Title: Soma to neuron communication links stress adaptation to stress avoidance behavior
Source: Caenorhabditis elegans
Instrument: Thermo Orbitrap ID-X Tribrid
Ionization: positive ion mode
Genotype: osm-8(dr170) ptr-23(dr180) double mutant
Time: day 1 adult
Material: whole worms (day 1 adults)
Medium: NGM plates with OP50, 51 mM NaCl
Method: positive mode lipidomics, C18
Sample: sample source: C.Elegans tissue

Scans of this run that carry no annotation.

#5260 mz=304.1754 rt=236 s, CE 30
72.1334 1000
76.2130 811

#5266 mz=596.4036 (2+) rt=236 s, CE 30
184.0744 239
200.7183 180
202.1084 221
216.1226 197
217.1278 193
378.1278 183
455.3357 1000
489.3459 365
596.4019 640

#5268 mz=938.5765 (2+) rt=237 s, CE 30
166.1588 207
184.0731 533
184.1693 466
202.1072 260
216.1228 583
284.1853 98
285.1809 232
298.2010 148
360.1648 101
385.2696 101
832.0175 130
938.5755 1000
1578.9615 96
1579.9497 104

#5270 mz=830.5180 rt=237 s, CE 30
184.0732 1000
185.0765 39

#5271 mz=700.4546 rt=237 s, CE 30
184.0732 1000
700.4462 53

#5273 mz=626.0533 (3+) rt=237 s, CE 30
184.0731 1000
184.1699 206
202.1080 369
216.1234 604
284.6866 173
285.1821 197
325.7233 169
334.7281 172
391.7465 246
426.2711 154
485.2857 140
554.6749 155
555.0190 274
626.0557 590

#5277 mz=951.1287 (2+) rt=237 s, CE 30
166.1590 99
184.0733 191
202.1064 115
385.2689 256
467.3456 93
658.9462 119
800.5339 99
801.0417 108
951.1286 1000
952.6297 131
1151.7322 85
1434.9016 113
1718.1134 135
1719.0939 164

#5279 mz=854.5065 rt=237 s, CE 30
123.1166 80
184.0731 1000
185.0766 42
202.1073 47
216.1227 149
285.1816 36
298.2010 34

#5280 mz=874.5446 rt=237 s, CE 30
184.0731 1000
185.0764 41
691.4507 54

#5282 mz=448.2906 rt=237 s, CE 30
88.1120 1000
91.9800 302
92.8638 283
94.8665 254
123.0811 460
137.0963 271
139.9123 255
184.0736 292
339.2842 369
347.1223 232

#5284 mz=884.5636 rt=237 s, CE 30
184.0731 1000

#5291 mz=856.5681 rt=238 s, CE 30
184.0732 1000
185.0764 31

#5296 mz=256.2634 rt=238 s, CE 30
55.4251 60
57.5303 59
58.1392 70
63.2566 56
65.3066 57
111.0432 76
126.0554 55
143.7211 57
256.2633 1000

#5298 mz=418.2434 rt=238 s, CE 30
58.2295 997
68.0973 1000
173.8295 967
184.0750 984

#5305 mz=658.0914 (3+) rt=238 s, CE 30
166.1584 162
184.0734 180
202.1073 439
216.1230 545
284.1851 176
285.1826 211
312.7140 487
313.2161 156
341.2442 185
454.3009 160
485.2857 229
586.3872 161
658.0915 1000
838.0342 155

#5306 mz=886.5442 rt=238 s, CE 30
184.0731 1000
185.0762 39

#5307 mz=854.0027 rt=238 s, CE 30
123.1165 35
184.0732 1000
185.0764 64
216.1226 55

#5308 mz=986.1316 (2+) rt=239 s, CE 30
166.1588 515
202.1071 347
216.1226 490
285.1811 258
298.2007 404
312.7143 144
341.2433 235
367.2581 155
423.3215 227
485.2856 156
581.3801 149
624.4214 152
986.1331 1000
1675.0607 155

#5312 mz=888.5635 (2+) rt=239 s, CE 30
184.0731 1000
184.1690 78
185.0768 39
216.1232 66
888.5679 236

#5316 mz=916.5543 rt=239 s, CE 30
184.0731 1000

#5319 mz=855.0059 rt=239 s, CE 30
184.0731 1000
185.0765 62
216.1230 44

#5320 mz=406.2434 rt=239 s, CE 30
131.0371 923
246.4597 1000
342.7209 931
381.4092 990

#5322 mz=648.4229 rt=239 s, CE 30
184.0731 1000
202.1080 35
648.4326 65

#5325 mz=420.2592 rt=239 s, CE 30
60.0330 554
97.0643 740
184.0743 1000
184.9508 490
392.8607 621

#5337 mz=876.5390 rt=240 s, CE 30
184.0731 1000
185.0769 33
693.4692 53

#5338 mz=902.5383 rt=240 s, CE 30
184.0732 1000

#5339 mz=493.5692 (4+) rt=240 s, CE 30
202.1083 479
216.1231 325
284.1876 198
284.6837 391
292.1346 200
312.7157 625
353.3067 1000
440.0374 367
440.2903 252
482.1550 211
485.2862 225
493.5690 265
876.7241 210
1828.4354 245

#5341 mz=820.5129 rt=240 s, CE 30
86.0963 45
184.0731 1000
185.0766 40

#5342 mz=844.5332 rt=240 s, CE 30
184.0731 1000
185.0760 44
844.5388 33

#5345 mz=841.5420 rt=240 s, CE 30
184.0731 1000
185.0766 85

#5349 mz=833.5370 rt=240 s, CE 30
184.0731 1000
185.0763 94
745.4450 35

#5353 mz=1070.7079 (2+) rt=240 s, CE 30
166.1582 684
184.0739 236
184.1698 1000
202.1078 333
285.1821 313
341.2437 469
367.2590 245
650.4447 284
901.5865 379
920.6055 257
1033.7021 990
1034.7153 351
1035.7069 592
1958.2919 281

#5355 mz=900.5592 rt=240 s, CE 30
184.0731 1000
717.4734 55
864.5554 57

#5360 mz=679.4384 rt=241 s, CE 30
86.0962 35
184.0730 1000
185.0774 112
186.0787 57
299.2413 32
506.3161 31
599.5797 33

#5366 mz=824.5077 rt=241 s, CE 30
184.0731 1000
185.0770 46
641.4263 44
824.5109 52

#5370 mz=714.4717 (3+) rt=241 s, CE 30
184.0731 1000
185.0758 40
202.1069 30
714.4715 273

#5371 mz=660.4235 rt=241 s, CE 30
184.0731 1000
660.4224 44

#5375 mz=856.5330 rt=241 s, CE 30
184.0731 1000
185.0767 40

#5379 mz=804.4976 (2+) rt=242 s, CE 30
184.0731 1000
185.0764 51
216.1224 143
285.1823 37
298.2018 36
499.3021 31
696.9388 33
804.4981 212

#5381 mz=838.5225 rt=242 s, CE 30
184.0731 1000
185.0771 30
655.4533 33
838.5276 40

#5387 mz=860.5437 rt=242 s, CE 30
184.0731 1000
185.0766 45

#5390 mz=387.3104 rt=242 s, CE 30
57.0334 644
57.0699 566
59.0605 610
71.0858 627
75.0435 801
88.1118 1000
95.0853 521
147.8446 421
331.3243 412

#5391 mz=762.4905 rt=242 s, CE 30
86.0963 38
184.0731 1000

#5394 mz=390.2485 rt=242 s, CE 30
52.0152 553
62.0488 457
88.1119 970
91.0475 555
149.0225 1000
169.8534 512
184.0728 974
218.8298 537
285.3049 549

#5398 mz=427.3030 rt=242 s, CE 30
127.1235 136
184.0738 252
400.9685 118
427.3044 1000

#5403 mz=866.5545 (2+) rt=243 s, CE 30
166.1589 125
184.0730 476
202.1070 150
216.1229 433
285.1811 100
298.2010 107
385.2697 96
485.2869 107
617.9047 115
658.9462 99
759.4937 106
866.5552 1000
1548.9347 107
1549.9546 99

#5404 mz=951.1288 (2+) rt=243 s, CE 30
166.1589 89
184.0730 95
184.1695 224
202.1072 89
385.2696 142
658.9437 86
759.4960 110
759.9969 87
800.5358 148
801.0366 107
951.1287 1000
1434.9070 123
1718.0880 113
1719.0712 96

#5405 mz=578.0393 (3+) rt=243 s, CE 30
202.1070 468
216.1228 624
284.1858 241
284.6813 185
285.1814 203
334.7278 312
391.7438 227
485.2840 235
506.6681 234
506.9998 185
578.0402 1000
585.3724 204
717.9610 198
775.4758 199

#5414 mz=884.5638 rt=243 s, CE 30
184.0731 1000
185.0758 31
701.4807 39
884.5621 53

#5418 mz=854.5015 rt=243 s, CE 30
184.0732 1000
185.0766 50

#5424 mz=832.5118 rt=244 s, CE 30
184.0732 1000
185.0769 37

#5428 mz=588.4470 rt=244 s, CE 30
88.1119 1000
240.0010 45
345.1260 42
509.1949 47
519.4517 53
543.7139 44

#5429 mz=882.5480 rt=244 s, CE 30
184.0732 1000
185.0761 35
699.4599 82

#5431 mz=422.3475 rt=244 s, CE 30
52.7331 729
59.0604 956
61.2637 777
126.2718 774
130.3030 1000
237.4405 713
249.0069 721
281.2488 751

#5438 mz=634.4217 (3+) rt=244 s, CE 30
184.0731 1000
184.1694 133
202.1074 177
284.1859 90
334.7273 157
375.7666 202
476.3162 245
476.8181 165
485.2882 90
534.3613 100
634.4188 933
859.5460 121
860.0515 166
868.5516 178

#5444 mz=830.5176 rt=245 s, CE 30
184.0731 1000

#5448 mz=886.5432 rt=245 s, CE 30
184.0731 1000
185.0770 40

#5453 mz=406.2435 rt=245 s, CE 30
55.0039 789
88.1109 1000
98.9115 897
232.9635 774

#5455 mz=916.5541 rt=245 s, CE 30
123.1169 31
184.0732 1000
202.1075 70
216.1227 31
916.5637 34

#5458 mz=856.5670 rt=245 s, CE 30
184.0732 1000
185.0767 34
856.5562 31
